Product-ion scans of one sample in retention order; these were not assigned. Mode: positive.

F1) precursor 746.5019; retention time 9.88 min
{"peak_mz": [115.0764, 117.0915, 123.0421, 137.0585, 157.1237, 181.0857, 193.0856, 197.0786, 209.0788, 223.0941, 255.1246, 329.1584, 385.1852, 389.2544, 505.3344, 614.3946, 679.4647, 746.5005], "h": [14, 28, 27, 20, 15, 13, 15, 17, 14, 14, 20, 13, 13, 14, 13, 14, 14, 999]}

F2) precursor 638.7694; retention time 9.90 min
{"peak_mz": [117.0915, 123.0436, 137.0583, 181.0842, 197.0807, 209.0804, 233.1772, 237.1106, 255.1240, 329.1606, 389.2533, 419.2689, 424.2749, 447.2978, 505.3404, 635.4198, 635.6682, 638.7672], "h": [19, 33, 15, 13, 18, 24, 13, 18, 15, 20, 19, 12, 13, 24, 22, 22, 24, 999]}

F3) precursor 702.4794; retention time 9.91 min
{"peak_mz": [117.0911, 123.0423, 137.0593, 157.1233, 175.1344, 181.0846, 195.1001, 197.0788, 209.0801, 211.0954, 233.1739, 255.1231, 329.1633, 341.1589, 417.2644, 447.2948, 699.5628, 702.4760], "h": [30, 26, 18, 16, 20, 26, 18, 25, 16, 15, 14, 18, 25, 17, 17, 14, 20, 999]}

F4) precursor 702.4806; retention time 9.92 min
{"peak_mz": [99.0816, 115.0764, 117.0923, 123.0433, 133.0876, 137.0579, 157.1242, 175.1338, 181.0854, 195.1035, 255.1226, 311.1510, 325.1624, 329.1613, 381.1916, 447.2953, 563.3850, 702.4773], "h": [12, 22, 28, 25, 15, 15, 14, 21, 16, 14, 14, 14, 11, 16, 11, 15, 11, 999]}

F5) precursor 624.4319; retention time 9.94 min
{"peak_mz": [331.9561, 351.9632, 393.9750, 413.9803, 415.9774, 455.9901, 475.9995, 477.9939, 540.0114, 541.0150, 558.0233, 622.0354, 624.4277], "h": [13, 11, 27, 14, 18, 19, 25, 43, 116, 14, 41, 999, 147]}

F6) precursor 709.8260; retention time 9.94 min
{"peak_mz": [115.0752, 117.0931, 123.0445, 133.0874, 175.1334, 177.1158, 237.1134, 329.1629, 367.2206, 389.2542, 396.2448, 421.2470, 425.2626, 447.2941, 454.2864, 505.3396, 541.3537, 679.4644], "h": [468, 999, 499, 601, 565, 418, 429, 633, 621, 406, 564, 460, 496, 601, 518, 523, 399, 476]}

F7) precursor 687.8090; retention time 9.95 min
{"peak_mz": [117.0925, 123.0437, 137.0586, 157.1238, 175.1340, 181.0860, 195.1019, 197.0813, 209.0814, 233.1758, 237.1123, 255.1239, 329.1619, 447.2986, 505.3458, 685.4471, 685.5825, 687.8033], "h": [45, 37, 22, 22, 32, 17, 21, 17, 23, 16, 15, 22, 33, 17, 16, 21, 41, 999]}

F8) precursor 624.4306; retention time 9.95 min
{"peak_mz": [331.9593, 393.9756, 413.9819, 415.9802, 455.9952, 476.0005, 477.9968, 540.0134, 541.0167, 558.0236, 622.0369, 624.4288], "h": [11, 27, 14, 14, 21, 24, 39, 120, 13, 35, 999, 191]}

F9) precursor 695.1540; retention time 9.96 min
{"peak_mz": [115.0764, 117.0924, 123.0437, 133.0882, 137.0583, 175.1348, 197.0812, 209.0809, 389.2583, 403.2553, 432.2763, 447.3002, 461.2961, 490.3205, 691.9745, 692.2238, 692.4734, 693.4615], "h": [659, 587, 586, 543, 469, 543, 451, 431, 683, 540, 610, 631, 674, 486, 698, 999, 944, 840]}

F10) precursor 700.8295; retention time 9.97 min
{"peak_mz": [117.0923, 123.0430, 137.0593, 175.1348, 195.1008, 197.0809, 209.0817, 233.1788, 237.1122, 255.1223, 329.1606, 389.2551, 447.2963, 461.2975, 621.4285, 697.1359, 697.4686, 697.8082], "h": [776, 820, 527, 471, 378, 419, 430, 378, 358, 399, 367, 542, 576, 380, 358, 811, 999, 583]}

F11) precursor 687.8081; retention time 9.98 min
{"peak_mz": [99.0812, 108.0876, 117.0933, 123.0437, 137.0606, 175.1349, 181.0852, 197.0806, 209.0823, 237.1137, 255.1244, 329.1614, 385.1902, 389.2571, 447.2981, 679.4709, 685.5798, 687.8055], "h": [12, 11, 25, 19, 12, 15, 13, 13, 12, 11, 12, 17, 12, 13, 16, 14, 20, 999]}

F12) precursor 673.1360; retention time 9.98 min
{"peak_mz": [87.0455, 99.0821, 108.0872, 117.0922, 123.0436, 175.1352, 181.0865, 197.0820, 237.1123, 255.1235, 329.1612, 369.1944, 389.2577, 447.2984, 671.3663, 671.4471, 671.5670, 673.1291], "h": [22, 20, 23, 30, 43, 19, 26, 21, 22, 26, 32, 21, 24, 19, 21, 99, 31, 999]}

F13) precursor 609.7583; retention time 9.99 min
{"peak_mz": [117.0921, 123.0431, 137.0599, 175.1356, 181.0860, 193.0879, 197.0814, 211.0971, 235.1349, 237.1124, 251.1287, 255.1254, 389.2592, 447.2988, 505.3404, 563.3876, 608.1703, 609.7557], "h": [27, 59, 18, 18, 32, 27, 25, 17, 17, 22, 18, 22, 25, 38, 32, 27, 24, 999]}

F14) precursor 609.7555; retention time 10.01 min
{"peak_mz": [115.0762, 117.0911, 123.0436, 137.0579, 175.1351, 179.0695, 193.0863, 195.1013, 197.0807, 251.1299, 255.1236, 329.1653, 389.2552, 438.2961, 447.3018, 505.3448, 563.3829, 609.7531], "h": [12, 12, 21, 20, 13, 11, 17, 16, 18, 15, 20, 12, 17, 13, 20, 20, 16, 999]}

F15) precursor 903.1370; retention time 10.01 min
{"peak_mz": [117.0925, 175.1353, 186.1257, 389.2545, 447.2988, 505.3417, 563.3828, 621.4265, 679.4708, 737.5110, 795.5545, 851.9252, 853.5946, 900.2891, 900.6432, 900.9611, 901.6293, 903.1356], "h": [17, 13, 14, 13, 15, 14, 18, 16, 15, 16, 13, 12, 9, 10, 11, 11, 33, 999]}

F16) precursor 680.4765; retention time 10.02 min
{"peak_mz": [117.0924, 123.0440, 181.0855, 197.0805, 211.0975, 237.1146, 380.2461, 410.2605, 439.2825, 447.2978, 467.3118, 468.3038, 497.3288, 511.2690, 549.3193, 563.3840, 605.3845, 623.3972], "h": [668, 999, 508, 542, 593, 631, 491, 541, 619, 879, 563, 789, 523, 633, 634, 505, 554, 522]}

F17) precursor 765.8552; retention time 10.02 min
{"peak_mz": [99.0832, 115.0769, 117.0917, 123.0431, 133.0870, 175.1350, 181.0881, 188.1046, 195.1016, 197.0813, 329.1600, 385.1913, 403.1969, 563.3805, 762.0192, 762.2723, 763.5223, 765.8539], "h": [11, 10, 16, 17, 8, 14, 10, 9, 9, 20, 9, 9, 11, 9, 12, 13, 9, 999]}

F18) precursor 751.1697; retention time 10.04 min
{"peak_mz": [99.0805, 115.0765, 117.0916, 123.0424, 133.0860, 137.0568, 157.1225, 175.1318, 177.1107, 181.0824, 209.0784, 233.1756, 255.1210, 385.1866, 387.1981, 505.3243, 747.4979, 751.1689], "h": [10, 10, 12, 16, 8, 10, 9, 15, 8, 9, 8, 8, 10, 8, 9, 9, 10, 999]}

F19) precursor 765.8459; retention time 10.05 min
{"peak_mz": [99.0802, 115.0749, 117.0917, 123.0423, 166.0910, 175.1329, 197.0761, 209.0771, 211.0940, 233.1746, 237.1100, 329.1579, 385.1805, 505.3329, 527.3284, 762.0110, 762.2569, 765.8436], "h": [13, 16, 20, 18, 11, 18, 12, 13, 11, 15, 11, 13, 11, 11, 12, 13, 17, 999]}

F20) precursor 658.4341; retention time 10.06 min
{"peak_mz": [117.0887, 123.0389, 175.1281, 181.0797, 197.0744, 255.1166, 329.1500, 389.2436, 447.2895, 505.3239, 621.4071, 655.4282, 655.5493, 655.6790, 655.9283, 656.1799, 656.4366, 658.4314], "h": [20, 23, 16, 15, 17, 15, 14, 15, 17, 15, 14, 24, 15, 53, 40, 19, 17, 999]}

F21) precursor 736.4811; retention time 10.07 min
{"peak_mz": [115.0728, 117.0885, 123.0389, 133.0822, 137.0537, 175.1297, 177.1117, 197.0742, 209.0751, 211.0901, 223.0891, 233.1708, 255.1153, 329.1517, 403.1841, 447.2864, 505.3275, 736.4794], "h": [7, 26, 12, 8, 14, 18, 9, 14, 9, 12, 9, 13, 9, 12, 10, 9, 7, 999]}

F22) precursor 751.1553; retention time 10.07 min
{"peak_mz": [99.0784, 115.0723, 117.0893, 123.0394, 133.0828, 175.1297, 186.1202, 197.0746, 271.1115, 329.1521, 389.2391, 447.2835, 505.3191, 563.3571, 592.3604, 621.4015, 747.4870, 751.1543], "h": [12, 8, 19, 11, 8, 13, 10, 10, 8, 9, 11, 13, 10, 11, 8, 8, 8, 999]}

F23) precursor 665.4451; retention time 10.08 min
{"peak_mz": [117.0890, 123.0391, 181.0792, 197.0751, 209.0735, 237.1038, 255.1156, 329.1494, 380.2361, 388.2328, 389.2462, 405.2434, 409.2585, 417.2572, 446.2737, 447.2821, 475.3005, 505.3217], "h": [463, 999, 450, 475, 406, 342, 499, 447, 345, 345, 453, 365, 352, 495, 366, 446, 390, 432]}

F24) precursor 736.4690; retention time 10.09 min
{"peak_mz": [81.0280, 99.0767, 115.0718, 117.0868, 123.0372, 133.0816, 137.0521, 175.1275, 197.0723, 209.0726, 223.0857, 233.1663, 255.1129, 447.2813, 563.3602, 621.3961, 679.4313, 736.4684], "h": [7, 12, 8, 17, 16, 8, 10, 14, 9, 8, 8, 9, 7, 8, 7, 8, 7, 999]}

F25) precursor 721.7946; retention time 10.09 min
{"peak_mz": [99.0767, 108.0816, 117.0867, 123.0370, 133.0821, 137.0518, 157.1152, 175.1264, 181.0784, 197.0726, 233.1669, 403.1818, 718.9401, 719.1926, 719.4443, 719.6949, 719.9445, 721.7932], "h": [15, 12, 17, 19, 13, 13, 11, 20, 15, 15, 12, 12, 18, 45, 47, 21, 12, 999]}

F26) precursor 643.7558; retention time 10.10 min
{"peak_mz": [87.0424, 123.0374, 137.0518, 175.1273, 181.0769, 193.0780, 197.0709, 255.1104, 311.1360, 323.1358, 325.1526, 329.1464, 341.1442, 389.2394, 409.2540, 447.2771, 641.4850, 643.7469], "h": [19, 44, 20, 20, 19, 20, 27, 22, 20, 26, 26, 36, 24, 19, 21, 27, 20, 999]}

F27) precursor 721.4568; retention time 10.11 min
{"peak_mz": [87.0410, 99.0768, 115.0715, 117.0864, 123.0360, 137.0525, 157.1150, 175.1261, 329.1445, 389.2330, 409.2480, 461.2746, 497.3038, 718.9366, 719.1885, 719.4406, 719.6905, 721.4548], "h": [12, 18, 12, 22, 23, 12, 10, 19, 12, 12, 11, 12, 11, 24, 25, 22, 15, 999]}

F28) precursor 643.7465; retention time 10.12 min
{"peak_mz": [117.0851, 123.0371, 137.0513, 175.1249, 181.0764, 195.0909, 197.0721, 209.0711, 237.0999, 255.1129, 329.1441, 389.2339, 433.2591, 438.2700, 505.3150, 621.3986, 641.4828, 643.7430], "h": [17, 37, 18, 14, 22, 18, 23, 22, 22, 17, 29, 20, 19, 14, 17, 13, 14, 999]}

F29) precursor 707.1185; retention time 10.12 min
{"peak_mz": [108.0830, 115.0698, 117.0856, 123.0368, 137.0512, 157.1160, 175.1266, 195.0896, 197.0708, 223.0828, 233.1699, 447.2770, 505.3178, 703.4435, 703.6940, 703.9478, 704.1985, 707.1148], "h": [14, 17, 27, 19, 15, 15, 20, 16, 18, 14, 17, 15, 14, 62, 61, 33, 19, 999]}

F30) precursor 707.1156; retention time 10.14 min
{"peak_mz": [115.0715, 117.0855, 123.0364, 133.0802, 137.0514, 157.1157, 175.1255, 181.0767, 197.0706, 329.1421, 389.2299, 447.2737, 505.3145, 621.3884, 703.4388, 703.6929, 703.9475, 707.1130], "h": [14, 30, 19, 12, 11, 14, 20, 14, 12, 13, 14, 14, 11, 11, 31, 41, 21, 999]}

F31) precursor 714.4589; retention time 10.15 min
{"peak_mz": [115.0706, 117.0860, 123.0367, 181.0773, 197.0702, 329.1429, 374.2121, 389.2346, 409.2472, 432.2497, 438.2694, 447.2777, 461.2697, 467.2879, 490.2920, 505.3125, 519.3097, 548.3324], "h": [472, 724, 999, 410, 402, 413, 413, 461, 443, 424, 525, 507, 500, 447, 433, 436, 403, 460]}

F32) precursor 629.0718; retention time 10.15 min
{"peak_mz": [117.0851, 123.0363, 137.0521, 175.1268, 181.0747, 197.0700, 237.1000, 255.1099, 313.1866, 329.1430, 389.2355, 447.2738, 505.3163, 563.3494, 621.3912, 627.3828, 627.5045, 629.0662], "h": [30, 45, 25, 24, 22, 18, 25, 28, 19, 29, 32, 34, 19, 26, 22, 51, 38, 999]}

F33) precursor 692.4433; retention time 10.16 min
{"peak_mz": [87.0405, 99.0760, 115.0712, 117.0861, 123.0365, 137.0520, 157.1161, 175.1256, 181.0772, 197.0698, 233.1657, 255.1111, 329.1431, 385.1666, 447.2702, 505.3192, 679.4329, 692.4374], "h": [14, 16, 23, 39, 28, 21, 15, 26, 17, 25, 17, 14, 35, 14, 27, 14, 14, 999]}

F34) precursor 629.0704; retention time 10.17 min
{"peak_mz": [117.0870, 123.0359, 137.0523, 175.1255, 181.0771, 197.0706, 237.1007, 255.1106, 329.1454, 389.2369, 438.2708, 447.2782, 505.3145, 563.3523, 621.3947, 627.3834, 627.5085, 629.0685], "h": [25, 30, 22, 18, 21, 19, 19, 24, 26, 25, 20, 30, 23, 19, 24, 25, 50, 999]}

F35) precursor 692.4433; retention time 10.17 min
{"peak_mz": [108.0810, 115.0706, 117.0861, 123.0364, 175.1266, 181.0764, 186.1166, 197.0691, 233.1667, 255.1105, 329.1456, 387.1826, 389.2376, 405.2315, 447.2755, 504.3064, 505.3150, 692.4399], "h": [13, 15, 23, 14, 18, 16, 12, 18, 17, 15, 17, 12, 15, 13, 19, 13, 17, 999]}

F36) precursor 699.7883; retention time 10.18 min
{"peak_mz": [117.0859, 123.0370, 175.1249, 255.1103, 329.1444, 381.2217, 389.2368, 410.2411, 438.2673, 439.2598, 447.2736, 468.2820, 496.3086, 563.3533, 679.4352, 696.9243, 697.1776, 697.4316], "h": [714, 677, 641, 577, 394, 436, 461, 654, 639, 545, 577, 497, 442, 537, 407, 620, 957, 999]}

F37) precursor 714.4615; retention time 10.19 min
{"peak_mz": [115.0704, 117.0869, 123.0375, 175.1273, 193.0749, 209.0698, 313.1849, 329.1420, 377.1975, 409.2514, 432.2546, 447.2728, 461.2731, 490.2928, 692.1033, 692.4465, 692.7737, 714.4516], "h": [202, 276, 400, 203, 195, 237, 209, 215, 209, 280, 206, 197, 314, 199, 330, 217, 247, 999]}

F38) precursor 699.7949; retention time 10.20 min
{"peak_mz": [115.0718, 117.0881, 123.0382, 137.0526, 175.1273, 195.0942, 197.0735, 389.2398, 409.2509, 410.2451, 438.2743, 439.2634, 447.2807, 468.2870, 497.3046, 696.9329, 697.1823, 697.4325], "h": [684, 979, 934, 628, 619, 577, 623, 716, 658, 608, 790, 613, 801, 660, 714, 649, 999, 867]}

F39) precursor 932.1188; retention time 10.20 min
{"peak_mz": [117.0874, 175.1268, 447.2800, 505.3189, 563.3557, 621.4019, 679.4396, 737.4807, 795.5189, 853.5602, 877.5524, 877.8892, 878.2242, 929.6072, 929.9402, 930.2747, 930.6064, 932.1185], "h": [14, 14, 18, 12, 15, 15, 22, 17, 13, 13, 13, 14, 10, 53, 82, 56, 67, 999]}

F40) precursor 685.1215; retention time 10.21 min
{"peak_mz": [117.0880, 123.0381, 137.0535, 175.1277, 181.0797, 329.1476, 389.2386, 405.2377, 409.2520, 417.2509, 438.2747, 446.2719, 447.2820, 467.2953, 475.2918, 475.7950, 681.4392, 681.6942], "h": [945, 995, 698, 831, 616, 694, 667, 620, 635, 848, 853, 999, 710, 753, 668, 640, 801, 663]}

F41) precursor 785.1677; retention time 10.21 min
{"peak_mz": [117.0875, 123.0385, 137.0526, 175.1278, 181.0776, 193.0775, 195.0946, 197.0720, 209.0731, 223.0851, 233.1653, 237.1021, 253.0967, 447.2715, 505.3104, 621.3953, 783.5012, 785.1678], "h": [9, 18, 12, 14, 14, 9, 11, 11, 9, 9, 10, 14, 11, 10, 10, 9, 27, 999]}

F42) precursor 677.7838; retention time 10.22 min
{"peak_mz": [87.0430, 115.0729, 117.0891, 123.0387, 137.0544, 175.1302, 197.0752, 255.1168, 329.1527, 447.2864, 505.3278, 563.3635, 674.9293, 675.1801, 675.4313, 675.6806, 675.9290, 677.7798], "h": [17, 27, 28, 26, 15, 20, 16, 16, 23, 31, 22, 17, 56, 79, 68, 47, 17, 999]}

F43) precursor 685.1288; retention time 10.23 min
{"peak_mz": [117.0888, 123.0387, 175.1297, 255.1159, 380.2371, 389.2443, 409.2599, 417.2618, 438.2800, 446.2773, 447.2863, 467.2999, 475.2994, 496.3223, 504.3180, 681.4486, 681.6983, 681.9500], "h": [980, 999, 538, 572, 573, 622, 588, 762, 608, 974, 938, 656, 541, 538, 636, 739, 836, 583]}

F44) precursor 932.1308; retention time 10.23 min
{"peak_mz": [175.1301, 389.2453, 447.2851, 505.3254, 563.3662, 621.4063, 679.4470, 737.4869, 795.5295, 853.5720, 877.5679, 877.9045, 878.2333, 929.6167, 929.9480, 930.2841, 930.6212, 932.1299], "h": [13, 11, 15, 13, 17, 18, 21, 19, 11, 11, 16, 18, 10, 57, 81, 73, 52, 999]}

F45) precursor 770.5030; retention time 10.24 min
{"peak_mz": [87.0424, 117.0899, 123.0385, 137.0544, 157.1193, 175.1307, 181.0807, 195.0965, 197.0738, 237.1037, 255.1147, 271.1105, 432.2616, 447.2832, 505.3121, 755.4814, 766.9880, 770.5034], "h": [9, 10, 11, 13, 13, 9, 9, 10, 10, 8, 7, 11, 8, 10, 7, 8, 7, 999]}

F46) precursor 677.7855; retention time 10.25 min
{"peak_mz": [115.0745, 117.0892, 123.0414, 175.1298, 255.1172, 329.1546, 389.2473, 409.2637, 419.2591, 438.2823, 447.2871, 505.3305, 563.3707, 674.9304, 675.1833, 675.4345, 675.6839, 677.7840], "h": [10, 19, 14, 13, 10, 12, 14, 13, 10, 10, 17, 12, 12, 24, 35, 28, 19, 999]}

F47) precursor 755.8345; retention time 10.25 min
{"peak_mz": [99.0799, 115.0740, 117.0886, 123.0402, 137.0566, 157.1206, 175.1309, 181.0799, 193.0805, 197.0753, 223.0881, 233.1713, 237.1096, 329.1508, 429.2753, 482.3069, 483.2981, 755.8320], "h": [8, 9, 13, 17, 9, 10, 12, 9, 7, 11, 8, 7, 8, 7, 7, 8, 7, 999]}

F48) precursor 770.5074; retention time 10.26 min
{"peak_mz": [99.0791, 115.0720, 117.0889, 123.0403, 175.1299, 181.0827, 193.0812, 195.1004, 255.1205, 389.2408, 409.2150, 447.2773, 505.3250, 563.3638, 679.4481, 737.4918, 755.4841, 770.5068], "h": [10, 9, 16, 18, 9, 8, 8, 11, 11, 10, 9, 10, 10, 12, 9, 9, 11, 999]}

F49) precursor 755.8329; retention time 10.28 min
{"peak_mz": [115.0738, 117.0897, 123.0410, 137.0561, 157.1204, 175.1306, 177.1121, 181.0814, 195.0967, 197.0759, 209.0770, 223.0909, 237.1089, 255.1176, 409.2614, 447.2895, 483.2985, 755.8317], "h": [12, 18, 17, 8, 8, 12, 7, 9, 10, 12, 8, 8, 10, 9, 9, 10, 7, 999]}

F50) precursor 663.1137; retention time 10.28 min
{"peak_mz": [117.0893, 123.0410, 137.0587, 157.1205, 175.1314, 181.0826, 193.0821, 197.0765, 209.0764, 329.1517, 389.2471, 438.2846, 447.2867, 491.3138, 505.3258, 607.3934, 621.4138, 663.1086], "h": [22, 30, 15, 19, 19, 18, 19, 28, 17, 21, 16, 15, 24, 16, 19, 15, 15, 999]}

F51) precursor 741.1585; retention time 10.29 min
{"peak_mz": [99.0797, 115.0742, 117.0900, 123.0394, 133.0845, 137.0562, 157.1208, 175.1301, 181.0811, 195.0951, 197.0770, 233.1720, 417.2629, 482.3071, 490.3081, 679.4525, 739.4854, 741.1564], "h": [8, 10, 20, 11, 9, 11, 13, 11, 9, 8, 10, 9, 8, 8, 8, 8, 42, 999]}

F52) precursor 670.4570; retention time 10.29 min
{"peak_mz": [117.0892, 123.0407, 137.0560, 175.1310, 181.0825, 193.0824, 195.0967, 237.1064, 329.1512, 351.2165, 389.2457, 395.2448, 409.2607, 447.2890, 453.2894, 467.3028, 482.3072, 511.3315], "h": [715, 999, 448, 602, 678, 415, 429, 668, 657, 379, 472, 553, 434, 517, 602, 386, 723, 380]}

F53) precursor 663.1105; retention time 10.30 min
{"peak_mz": [117.0891, 123.0398, 137.0549, 175.1310, 197.0772, 209.0759, 329.1548, 375.2316, 389.2487, 409.2621, 431.2738, 433.2714, 447.2867, 491.3155, 505.3298, 607.3885, 621.4131, 663.1086], "h": [22, 14, 15, 12, 14, 11, 11, 13, 9, 11, 11, 13, 12, 10, 15, 12, 11, 999]}

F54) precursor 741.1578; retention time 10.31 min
{"peak_mz": [117.0887, 123.0401, 137.0558, 175.1304, 209.0751, 233.1726, 237.1077, 253.1017, 255.1181, 389.2459, 403.2434, 409.2617, 490.3067, 505.3305, 679.4551, 737.4938, 739.4833, 741.1566], "h": [12, 14, 8, 9, 9, 10, 8, 8, 8, 9, 8, 8, 10, 12, 9, 8, 35, 999]}

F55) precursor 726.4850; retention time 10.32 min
{"peak_mz": [115.0742, 117.0892, 123.0405, 133.0841, 137.0565, 175.1306, 181.0815, 197.0760, 209.0755, 233.1715, 237.1085, 329.1541, 722.7138, 722.9600, 723.2142, 723.4733, 723.7164, 726.4811], "h": [13, 18, 19, 10, 13, 13, 16, 18, 12, 10, 11, 13, 11, 17, 27, 15, 10, 999]}

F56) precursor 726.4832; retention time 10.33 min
{"peak_mz": [99.0803, 115.0732, 117.0899, 123.0396, 137.0558, 175.1295, 181.0824, 197.0763, 211.0918, 233.1701, 329.1535, 447.2868, 467.3004, 621.4131, 722.9643, 723.2120, 723.4647, 726.4807], "h": [11, 10, 19, 17, 12, 14, 15, 10, 10, 9, 11, 10, 10, 10, 16, 10, 14, 999]}

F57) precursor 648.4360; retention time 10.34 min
{"peak_mz": [117.0895, 123.0405, 175.1304, 181.0826, 195.0967, 197.0769, 255.1173, 329.1524, 380.2424, 389.2446, 409.2607, 438.2834, 447.2881, 467.2977, 505.3299, 563.3671, 621.4080, 648.4332], "h": [22, 27, 18, 16, 16, 18, 18, 46, 17, 18, 19, 17, 24, 20, 21, 17, 16, 999]}

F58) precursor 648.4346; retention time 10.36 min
{"peak_mz": [108.0846, 117.0892, 123.0401, 175.1299, 181.0806, 197.0764, 255.1185, 329.1534, 389.2456, 409.2606, 438.2826, 447.2863, 467.3030, 496.3207, 505.3266, 563.3660, 621.4124, 648.4333], "h": [11, 12, 19, 13, 11, 13, 11, 25, 21, 12, 18, 22, 15, 11, 20, 16, 21, 999]}

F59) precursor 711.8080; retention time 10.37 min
{"peak_mz": [117.0890, 123.0403, 137.0562, 157.1197, 175.1322, 197.0758, 237.1059, 389.2475, 409.2606, 446.2806, 447.2819, 475.2998, 504.3186, 505.3259, 563.3694, 679.4554, 709.4630, 711.8066], "h": [16, 12, 11, 12, 14, 15, 10, 9, 12, 14, 12, 11, 11, 12, 9, 11, 9, 999]}

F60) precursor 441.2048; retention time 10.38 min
{"peak_mz": [121.0628, 123.0401, 137.0562, 179.1027, 181.0810, 183.0600, 193.0815, 195.0938, 197.0775, 209.0758, 223.0912, 235.1281, 237.1087, 251.0872, 251.1243, 255.1178, 267.1183, 439.2220], "h": [230, 999, 278, 223, 538, 191, 251, 214, 394, 572, 286, 287, 354, 197, 323, 501, 212, 372]}

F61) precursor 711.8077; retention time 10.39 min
{"peak_mz": [117.0903, 123.0398, 137.0544, 175.1307, 197.0762, 255.1211, 389.2484, 417.2599, 438.2804, 446.2814, 447.2892, 475.3000, 504.3201, 505.3279, 563.3668, 621.4138, 679.4477, 711.8064], "h": [16, 12, 9, 11, 9, 8, 9, 10, 10, 10, 13, 11, 9, 11, 8, 11, 11, 999]}

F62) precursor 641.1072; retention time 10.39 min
{"peak_mz": [117.0890, 123.0396, 175.1309, 331.2053, 380.2411, 380.7430, 389.2467, 409.2617, 409.7637, 438.2835, 438.7842, 447.2893, 467.3037, 467.8085, 496.3226, 505.3290, 525.3438, 621.4155], "h": [302, 425, 397, 351, 671, 340, 695, 999, 368, 898, 543, 785, 847, 348, 564, 478, 324, 302]}

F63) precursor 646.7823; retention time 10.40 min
{"peak_mz": [117.0895, 123.0397, 175.1325, 181.0817, 197.0757, 209.0772, 255.1191, 329.1538, 380.2425, 389.2450, 409.2605, 438.2837, 447.2879, 467.3021, 496.3224, 505.3278, 563.3699, 621.4097], "h": [408, 546, 411, 411, 477, 382, 423, 616, 457, 623, 498, 559, 999, 467, 471, 782, 692, 576]}

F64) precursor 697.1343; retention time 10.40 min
{"peak_mz": [117.0901, 123.0403, 137.0554, 157.1206, 175.1309, 181.0813, 193.0813, 197.0771, 209.0765, 233.1711, 329.1524, 389.2495, 447.2892, 505.3273, 621.4182, 648.4299, 679.4536, 697.1309], "h": [21, 24, 14, 16, 15, 13, 14, 22, 13, 13, 16, 14, 19, 14, 13, 13, 15, 999]}

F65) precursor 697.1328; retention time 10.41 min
{"peak_mz": [117.0894, 123.0399, 157.1191, 175.1302, 181.0804, 197.0753, 209.0769, 255.1171, 380.2372, 389.2468, 409.2615, 447.2850, 453.2883, 505.3323, 563.3730, 621.4137, 695.3395, 697.1309], "h": [15, 18, 13, 19, 12, 17, 13, 11, 10, 14, 11, 17, 13, 11, 13, 10, 11, 999]}

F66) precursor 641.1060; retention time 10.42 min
{"peak_mz": [117.0900, 123.0388, 175.1312, 197.0751, 351.2192, 380.2417, 389.2468, 409.2615, 409.7622, 438.2818, 438.7834, 447.2882, 467.3041, 467.8050, 496.3237, 505.3300, 563.3737, 621.4123], "h": [469, 401, 433, 311, 447, 486, 587, 999, 462, 629, 498, 769, 512, 371, 637, 486, 371, 404]}

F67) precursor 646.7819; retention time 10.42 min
{"peak_mz": [123.0407, 137.0553, 175.1316, 181.0814, 197.0778, 255.1183, 329.1541, 351.2191, 380.2438, 389.2487, 409.2627, 438.2816, 447.2900, 467.3045, 496.3242, 505.3264, 563.3699, 621.4089], "h": [440, 529, 450, 487, 747, 518, 894, 379, 480, 745, 536, 687, 999, 395, 384, 602, 593, 540]}

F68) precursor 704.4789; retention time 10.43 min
{"peak_mz": [117.0906, 123.0394, 137.0562, 197.0756, 255.1176, 329.1524, 389.2493, 405.2401, 409.2606, 417.2593, 438.2850, 446.2758, 447.2883, 475.3014, 496.3257, 504.3175, 648.4332, 702.9620], "h": [624, 736, 516, 746, 552, 713, 554, 702, 655, 684, 821, 706, 603, 775, 590, 680, 749, 999]}

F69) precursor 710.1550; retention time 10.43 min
{"peak_mz": [117.0886, 123.0392, 137.0553, 175.1302, 237.1064, 255.1187, 329.1559, 388.2393, 389.2447, 417.2644, 438.2809, 446.2822, 447.2879, 475.3038, 504.3196, 505.3297, 621.4107, 679.4535], "h": [948, 991, 599, 929, 679, 761, 994, 635, 608, 626, 602, 735, 999, 846, 744, 907, 721, 669]}

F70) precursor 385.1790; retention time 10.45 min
{"peak_mz": [121.0594, 123.0406, 123.0772, 137.0560, 163.0721, 179.0666, 179.1022, 181.0813, 183.0605, 193.0826, 195.0974, 197.0754, 209.0746, 223.0928, 237.1060, 239.0878, 253.1361, 255.1183], "h": [227, 400, 110, 165, 166, 165, 233, 297, 534, 215, 201, 142, 177, 158, 224, 116, 111, 999]}

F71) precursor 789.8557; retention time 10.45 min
{"peak_mz": [99.0796, 117.0905, 123.0392, 133.0852, 137.0555, 157.1202, 195.0963, 197.0769, 209.0739, 223.0934, 389.2327, 505.3201, 563.3633, 621.3992, 787.2654, 787.5085, 787.7600, 789.8545], "h": [8, 11, 10, 9, 15, 8, 12, 9, 9, 8, 8, 10, 9, 9, 16, 12, 8, 999]}

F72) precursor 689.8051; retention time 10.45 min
{"peak_mz": [117.0896, 123.0396, 137.0562, 175.1307, 197.0743, 329.1519, 380.2379, 389.2465, 395.2440, 409.2614, 424.2682, 438.2821, 447.2866, 453.2819, 467.3030, 482.3096, 511.3273, 687.5818], "h": [807, 704, 488, 503, 619, 999, 449, 543, 698, 520, 871, 549, 623, 557, 483, 603, 583, 748]}

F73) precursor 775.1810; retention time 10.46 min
{"peak_mz": [117.0903, 123.0404, 133.0844, 175.1313, 181.0804, 195.0963, 197.0766, 237.1086, 255.1183, 403.1903, 490.3061, 772.5016, 772.7562, 773.0089, 773.2549, 773.3807, 773.5137, 775.1791], "h": [10, 13, 7, 11, 9, 8, 9, 8, 9, 7, 7, 15, 34, 18, 13, 10, 11, 999]}

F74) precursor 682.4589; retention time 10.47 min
{"peak_mz": [108.0846, 115.0738, 117.0896, 123.0405, 137.0553, 195.0963, 253.1034, 255.1165, 329.1526, 447.2881, 505.3305, 621.4147, 678.6879, 678.9391, 679.1867, 679.4458, 680.9507, 682.4558], "h": [16, 20, 21, 29, 21, 17, 14, 22, 21, 20, 16, 21, 15, 58, 29, 40, 124, 999]}

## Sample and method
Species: Mus musculus
Acquired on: maXis
Preparation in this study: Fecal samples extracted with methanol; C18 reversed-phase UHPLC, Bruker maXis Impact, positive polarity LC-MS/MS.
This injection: extract: methanol; method: C18 RP-UHPLC, positive mode, maXis Impact; material: feces
Study: SEED Mouse Fecal
MassIVE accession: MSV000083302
